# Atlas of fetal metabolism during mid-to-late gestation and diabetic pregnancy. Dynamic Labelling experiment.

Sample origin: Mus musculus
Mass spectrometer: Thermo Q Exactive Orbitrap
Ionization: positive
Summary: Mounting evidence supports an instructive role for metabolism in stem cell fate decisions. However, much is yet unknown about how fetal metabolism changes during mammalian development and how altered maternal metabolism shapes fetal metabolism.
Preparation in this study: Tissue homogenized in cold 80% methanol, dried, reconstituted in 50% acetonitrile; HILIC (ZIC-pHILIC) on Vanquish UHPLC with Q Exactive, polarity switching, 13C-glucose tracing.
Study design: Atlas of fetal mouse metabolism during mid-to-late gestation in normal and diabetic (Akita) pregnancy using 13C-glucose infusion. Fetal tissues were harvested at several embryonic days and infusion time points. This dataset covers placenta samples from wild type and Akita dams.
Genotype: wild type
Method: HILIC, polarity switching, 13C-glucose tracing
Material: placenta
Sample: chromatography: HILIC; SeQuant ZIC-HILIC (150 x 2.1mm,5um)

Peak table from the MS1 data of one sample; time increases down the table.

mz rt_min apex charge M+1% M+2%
452.8794 19.52 2.0e4 - - -
80.0211 19.52 5.8e3 - - -
188.1283 19.52 3.3e3 - - -
317.9332 19.52 3.2e3 - - -
186.1488 19.52 3.2e3 - - -
112.1082 19.58 3.9e3 - - -
124.0505 19.58 3.3e3 - - -
116.1071 19.58 3.1e3 - - -
231.1337 19.58 3.0e3 - - -
136.0867 19.58 2.3e3 - - -
95.0607 19.63 7.1e4 - - -
212.1273 19.63 5.8e3 - - -
212.0611 19.63 4.6e3 - - -
401.2463 19.63 4.6e3 - - -
314.2372 19.63 4.5e3 - - -
130.0321 19.63 3.2e3 - - -
287.2209 19.63 2.9e3 - - -
112.0757 19.69 6.0e3 - - -
454.8136 19.69 3.9e3 - - -
79.0241 19.69 3.8e3 - - -
298.9590 19.69 3.5e3 - - -
275.9561 19.69 2.5e3 - - -
556.8522 19.74 4.8e3 - - -
300.9092 19.74 3.5e3 - - -
156.0419 19.74 2.9e3 - - -
774.7752 19.80 4.1e3 - - -
466.8277 19.80 3.4e3 - - -
376.8993 19.86 8.0e3 - - -
422.8375 19.86 4.9e3 - - -
102.1280 19.86 3.1e3 - - -
159.0762 19.91 3.8e3 - - -
240.9428 19.91 3.7e3 - - -
191.1638 19.91 3.6e3 - - -
240.1702 19.91 2.9e3 - - -
137.0247 19.97 5.0e3 - - -
244.9448 19.97 4.4e3 - - -
482.8461 19.97 2.9e3 - - -
136.1119 20.02 3.1e3 - - -
130.0650 20.02 2.5e3 - - -
218.9483 20.08 4.3e4 - - -
212.0804 20.08 1.5e4 - - -
400.8818 20.08 1.1e4 - - -
379.8730 20.08 3.8e3 - - -
195.1379 20.08 3.0e3 - - -
140.9713 20.13 3.6e4 - - -
160.9667 20.13 2.9e3 - - -
538.8379 20.19 6.2e3 - - -
542.8137 20.19 4.2e3 - - -
124.0757 20.19 3.6e3 - - -
165.1271 20.19 3.6e3 - - -
663.9662 20.19 3.3e3 - - -
151.0752 20.19 2.9e3 - - -
88.0761 20.24 8.2e4 - - -
375.9029 20.24 1.3e4 - - -
496.8687 20.24 5.0e3 - - -
234.1331 20.24 4.8e3 - - -
79.0240 20.24 3.9e3 - - -
225.1229 20.24 3.8e3 - - -
594.8061 20.24 3.6e3 - - -
200.1279 20.24 3.2e3 - - -
262.1431 20.30 4.3e3 - - -
786.7807 20.30 3.3e3 - - -
415.8866 20.30 2.7e3 - - -
212.0739 20.35 5.1e3 - - -
83.0860 20.35 3.9e3 - - -
168.1381 20.35 3.6e3 - - -
116.1071 20.35 3.4e3 - - -
231.1336 20.35 3.3e3 - - -
279.1006 20.35 2.9e3 - - -
374.9024 20.41 8.4e4 - - -
149.1323 20.46 3.5e3 - - -
137.0708 20.46 3.1e3 - - -
101.0793 20.46 3.0e3 - - -
188.1282 20.46 2.7e3 - - -
120.0236 20.52 9.0e4 - - -
112.0757 20.52 5.3e3 - - -
368.8943 20.52 4.4e3 - - -
294.9178 20.52 3.7e3 - - -
367.9105 20.52 3.3e3 - - -
434.8686 20.52 2.9e3 - - -
378.8994 20.57 2.4e4 - - -
375.9363 20.57 2.0e4 1 18 -
275.9561 20.57 2.4e3 - - -
95.0607 20.63 6.5e4 - - -
212.0841 20.63 4.4e4 - - -
209.0684 20.63 1.9e4 - - -
242.1575 20.63 5.5e3 - - -
356.8908 20.63 5.3e3 - - -
203.0524 20.63 5.1e3 - - -
534.8397 20.63 3.3e3 - - -
468.8531 20.63 3.2e3 - - -
224.1273 20.63 3.0e3 - - -
335.9439 20.69 5.9e3 - - -
153.0656 20.69 3.8e3 - - -
274.9311 20.69 3.5e3 - - -
159.0762 20.69 3.3e3 - - -
87.0445 20.69 2.9e3 - - -
236.0723 20.74 3.0e4 - - -
212.0751 20.74 6.2e3 - - -
162.0758 20.74 6.1e3 - - -
454.8710 20.74 5.7e3 - - -
446.1665 20.74 4.6e3 - - -
276.9065 20.74 3.6e3 - - -
85.0652 20.74 3.3e3 - - -
216.0949 20.74 3.2e3 - - -
313.9329 20.74 3.1e3 - - -
691.7923 20.74 2.9e3 - - -
140.1068 20.74 2.8e3 - - -
96.0447 20.74 2.7e3 - - -
168.1016 20.74 2.6e3 - - -
212.0809 20.80 1.6e4 - - -
112.0756 20.80 6.8e3 - - -
234.0643 20.80 4.3e3 - - -
140.0704 20.80 4.1e3 - - -
347.9650 20.80 3.4e3 - - -
194.0979 20.85 7.3e3 - - -
476.8365 20.85 5.2e3 - - -
120.0808 20.85 3.3e3 - - -
316.8701 20.85 3.1e3 - - -
463.1459 20.85 2.4e3 - - -
445.1637 20.96 2.5e4 - - -
271.1428 20.96 6.6e3 - - -
206.0246 20.96 2.7e3 - - -
154.1224 21.01 3.9e3 - - -
376.8368 21.01 3.5e3 - - -
171.1202 21.01 2.7e3 - - -
297.9250 21.07 8.3e3 - - -
296.9253 21.13 7.2e4 - - -
95.0607 21.13 6.7e4 - - -
353.9333 21.13 4.4e3 - - -
73.0653 21.13 4.0e3 - - -
129.9568 21.13 3.3e3 - - -
130.0321 21.13 3.0e3 - - -
122.0028 21.13 2.8e3 - - -
317.9419 21.13 2.7e3 - - -
235.0800 21.18 4.9e4 - - -
144.9928 21.18 9.3e3 - - -
278.9274 21.18 9.0e3 - - -
278.9149 21.18 7.6e3 - - -
126.0549 21.18 4.7e3 - - -
284.9198 21.18 3.8e3 - - -
376.9372 21.18 3.1e3 - - -
136.0214 21.24 4.9e4 - - -
297.9594 21.24 2.9e4 - - -
340.9149 21.24 5.6e3 - - -
656.2502 21.24 4.7e3 - - -
240.9428 21.24 4.2e3 - - -
366.8691 21.24 3.5e3 - - -
322.9044 21.24 3.5e3 - - -
160.9666 21.24 3.4e3 - - -
275.9561 21.24 3.0e3 - - -
120.0236 21.29 9.3e4 - - -
219.9825 21.29 2.1e4 - - -
200.9501 21.29 9.6e3 - - -
200.1280 21.29 2.8e3 - - -
158.0963 21.29 2.8e3 - - -
774.7749 21.35 4.0e3 - - -
143.0701 21.35 3.7e3 - - -
300.9093 21.35 3.7e3 - - -
184.9196 21.35 3.4e3 - - -
222.9457 21.40 4.3e3 - - -
99.0807 21.40 3.6e3 - - -
240.9180 21.40 2.8e3 - - -
316.9120 21.46 5.1e3 - - -
299.9561 21.46 4.2e3 - - -
199.0960 21.46 3.1e3 - - -
193.0945 21.51 7.6e4 - - -
236.0808 21.51 7.4e3 - - -
276.9404 21.51 6.6e3 - - -
204.1227 21.51 4.1e3 - - -
197.1168 21.51 2.8e3 - - -
338.8943 21.57 1.0e4 - - -
690.7946 21.57 8.2e3 1 34 -
423.1816 21.57 7.1e3 - - -
810.7386 21.57 6.3e3 - - -
162.0451 21.57 5.3e3 - - -
317.9333 21.57 4.6e3 - - -
663.9659 21.57 4.2e3 - - -
269.0042 21.57 3.8e3 - - -
264.1586 21.57 3.8e3 - - -
186.1488 21.57 3.5e3 - - -
159.0762 21.57 3.2e3 - - -
207.1742 21.57 3.1e3 - - -
136.1119 21.57 3.0e3 - - -
378.8864 21.57 2.4e3 - - -
214.0984 21.62 5.1e4 - - -
102.0133 21.62 4.9e4 - - -
212.0853 21.62 4.9e4 - - -
256.9831 21.62 2.5e4 - - -
179.9901 21.62 1.5e4 - - -
572.8253 21.62 6.8e3 - - -
195.9824 21.62 6.2e3 - - -
445.1186 21.62 4.3e3 - - -
165.0545 21.62 2.8e3 - - -
136.0214 21.68 5.2e4 - - -
178.9559 21.68 9.8e3 - - -
171.1012 21.68 4.0e3 - - -
454.8136 21.68 3.6e3 - - -
209.1538 21.68 3.3e3 - - -
277.9568 21.73 1.1e4 - - -
334.9098 21.73 1.1e4 - - -
416.8709 21.73 9.2e3 - - -
498.8468 21.73 5.7e3 - - -
141.0656 21.73 3.7e3 - - -
152.0704 21.73 3.5e3 - - -
149.0959 21.73 2.8e3 - - -
274.9434 21.79 8.7e4 - - -
215.0940 21.79 2.4e4 - - -
112.0758 21.79 5.8e3 - - -
454.8551 21.79 5.6e3 - - -
275.9228 21.79 5.1e3 - - -
379.8992 21.79 5.0e3 - - -
347.9650 21.79 3.7e3 - - -
102.1280 21.79 3.5e3 - - -
449.9003 21.79 3.3e3 - - -
120.0808 21.79 2.8e3 - - -
178.9686 21.84 8.7e3 - - -
235.9641 21.84 8.0e3 - - -
353.9202 21.84 7.6e3 - - -
360.9016 21.84 6.5e3 - - -
163.0387 21.84 5.3e3 - - -
368.8943 21.84 4.8e3 - - -
687.9238 21.84 3.8e3 - - -
251.9776 21.90 1.4e4 - - -
212.0610 21.90 5.0e3 - - -
151.0752 21.90 3.2e3 - - -
276.9065 21.90 2.8e3 - - -
351.9365 21.95 4.8e4 - - -
293.9335 21.95 2.0e4 - - -
250.9937 21.95 2.0e4 - - -
180.0025 21.95 1.3e4 - - -
174.9847 21.95 1.1e4 - - -
234.9511 21.95 9.2e3 - - -
312.9436 21.95 8.4e3 - - -
199.9969 21.95 6.3e3 - - -
156.9741 21.95 6.2e3 - - -
450.0093 21.95 5.8e3 - - -
254.0629 21.95 5.7e3 - - -
410.0169 21.95 4.4e3 - - -
79.0193 21.95 4.2e3 - - -
231.1336 21.95 4.1e3 - - -
294.9176 21.95 4.1e3 - - -
259.9639 21.95 3.9e3 - - -
216.0947 21.95 3.9e3 - - -
573.8185 21.95 3.7e3 - - -
468.8533 21.95 3.4e3 - - -
182.0845 21.95 3.3e3 - - -
258.9663 21.95 3.2e3 - - -
316.9495 21.95 3.2e3 - - -
415.9137 21.95 3.0e3 - - -
137.0596 21.95 2.9e3 - - -
352.9705 21.95 2.9e3 - - -
472.8661 21.95 2.8e3 - - -
233.9671 22.00 1.1e5 - - -
174.0007 22.00 7.3e4 - - -
311.9441 22.00 5.7e4 - - -
352.9203 22.00 4.9e4 - - -
273.9594 22.00 3.5e4 - - -
257.9671 22.00 3.0e4 - - -
274.9934 22.00 2.6e4 - - -
453.8704 22.00 1.4e4 - - -
96.0239 22.00 1.2e4 - - -
545.9972 22.00 8.5e3 - - -
294.9300 22.00 8.3e3 - - -
260.9425 22.00 7.7e3 - - -
280.9828 22.00 7.1e3 - - -
431.8898 22.00 6.4e3 - - -
156.0025 22.00 5.9e3 - - -
223.9798 22.00 5.1e3 - - -
354.9174 22.00 4.8e3 - - -
188.1282 22.00 4.3e3 - - -
367.9103 22.00 4.2e3 - - -
373.9442 22.00 4.1e3 - - -
377.9331 22.00 4.0e3 - - -
313.9328 22.00 4.0e3 - - -
295.9304 22.00 3.5e3 - - -
276.9324 22.00 2.9e3 - - -
338.9071 22.06 1.5e4 - - -
290.9173 22.06 6.1e3 - - -
329.9545 22.06 5.5e3 - - -
569.9547 22.06 4.8e3 - - -
199.0002 22.06 3.9e3 - - -
108.0446 22.06 3.9e3 - - -
212.1639 22.06 3.6e3 - - -
357.9256 22.06 2.5e3 - - -
197.0167 22.11 5.4e4 - - -
136.0214 22.11 5.2e4 - - -
198.0007 22.11 5.2e4 - - -
390.8762 22.11 1.2e4 - - -
78.0135 22.11 7.2e3 - - -
212.1145 22.11 5.9e3 - - -
394.8756 22.11 5.0e3 - - -
438.8828 22.11 5.0e3 - - -
130.0498 22.11 4.9e3 - - -
175.9974 22.11 3.0e3 - - -
276.9197 22.11 2.7e3 - - -
155.9901 22.17 2.6e4 - - -
256.9330 22.17 1.8e4 - - -
221.0168 22.17 8.0e3 - - -
215.0159 22.17 4.9e3 - - -
277.0942 22.17 4.6e3 - - -
238.9348 22.17 4.6e3 - - -
175.0002 22.17 4.5e3 - - -
79.0240 22.17 3.9e3 - - -
163.1156 22.17 3.4e3 - - -
159.0762 22.17 2.8e3 - - -
139.0292 22.22 7.9e3 - - -
313.9410 22.22 5.7e3 - - -
334.9600 22.22 5.4e3 - - -
90.0553 22.22 5.1e3 - - -
225.1229 22.22 4.3e3 - - -
95.0399 22.22 3.5e3 - - -
293.9463 22.22 3.0e3 - - -
258.8951 22.22 3.0e3 - - -
120.0236 22.28 9.9e4 - - -
494.8480 22.28 1.2e4 1 23 -
278.9405 22.28 6.5e3 - - -
471.8820 22.28 5.2e3 - - -
127.0502 22.28 4.5e3 - - -
130.1225 22.28 3.9e3 - - -
160.9667 22.28 3.7e3 - - -
188.0243 22.28 3.5e3 - - -
119.0396 22.33 6.9e4 - - -
140.0705 22.33 5.2e3 - - -
353.9332 22.33 4.3e3 - - -
118.0686 22.33 4.2e3 - - -
594.8066 22.33 3.0e3 - - -
253.1792 22.33 2.6e3 - - -
234.9671 22.39 1.1e4 - - -
216.9532 22.39 8.9e3 - - -
346.9811 22.39 8.4e3 - - -
142.0054 22.39 7.8e3 - - -
187.1074 22.39 4.9e3 - - -
100.9793 22.39 4.4e3 - - -
222.9628 22.39 4.1e3 - - -
294.0554 22.39 3.8e3 - - -
415.8868 22.39 3.3e3 - - -
121.9662 22.39 2.8e3 - - -
145.0186 22.44 2.3e4 - - -
199.9801 22.44 1.1e4 - - -
300.9218 22.44 1.1e4 - - -
554.8143 22.44 1.0e4 - - -
173.0166 22.44 5.3e3 - - -
418.8920 22.44 4.4e3 - - -
282.9246 22.44 3.9e3 - - -
122.0028 22.44 3.0e3 - - -
454.8134 22.44 3.0e3 - - -
97.0400 22.44 2.8e3 - - -
212.0855 22.49 4.8e4 - - -
212.0863 22.49 4.0e4 - - -
163.0292 22.49 1.4e4 - - -
156.9866 22.49 1.3e4 - - -
212.0750 22.49 6.1e3 - - -
612.8166 22.49 6.0e3 - - -
394.8891 22.49 5.9e3 - - -
88.0397 22.49 5.5e3 - - -
352.9367 22.49 5.2e3 - - -
393.9049 22.49 5.0e3 - - -
315.9282 22.49 4.1e3 - - -
87.0445 22.49 3.8e3 - - -
322.9044 22.49 3.6e3 - - -
534.8402 22.49 3.5e3 - - -
532.8323 22.49 3.2e3 - - -
156.1382 22.49 3.1e3 - - -
182.0845 22.49 2.5e3 - - -
126.0543 22.55 5.3e3 - - -
124.0505 22.55 3.3e3 - - -
196.9667 22.61 3.6e4 - - -
121.0189 22.61 1.9e4 - - -
275.9430 22.61 1.0e4 - - -
298.9590 22.61 4.1e3 - - -
240.9429 22.61 2.7e3 - - -
212.1031 22.72 3.3e4 - - -
274.9589 22.72 4.6e3 - - -
295.1895 22.72 3.1e3 - - -
79.0240 22.77 4.2e3 - - -
117.0911 22.77 3.8e3 - - -
184.9195 22.77 2.6e3 - - -
585.9891 22.83 5.1e3 - - -
232.0400 22.88 4.2e3 - - -
144.9272 22.95 5.8e4 - - -
212.1053 22.95 4.5e4 - - -
234.9172 22.95 2.4e4 - - -
212.1084 22.95 1.8e4 - - -
274.9098 22.95 1.4e4 - - -
252.0245 22.95 1.2e4 - - -
215.1021 22.95 5.5e3 - - -
405.1985 23.00 1.0e5 1 19 -
353.2061 23.00 1.0e5 1 17 -
400.2431 23.00 7.8e4 1 20 -
319.2833 23.00 5.7e4 - - -
136.0214 23.00 5.2e4 - - -
199.1691 23.00 5.1e4 - - -
283.1646 23.00 4.3e4 - - -
335.1956 23.00 3.1e4 - - -
406.2212 23.00 2.4e4 - - -
151.0963 23.00 2.1e4 - - -
327.0072 23.00 1.9e4 - - -
304.8987 23.00 1.9e4 - - -
370.2326 23.00 1.9e4 - - -
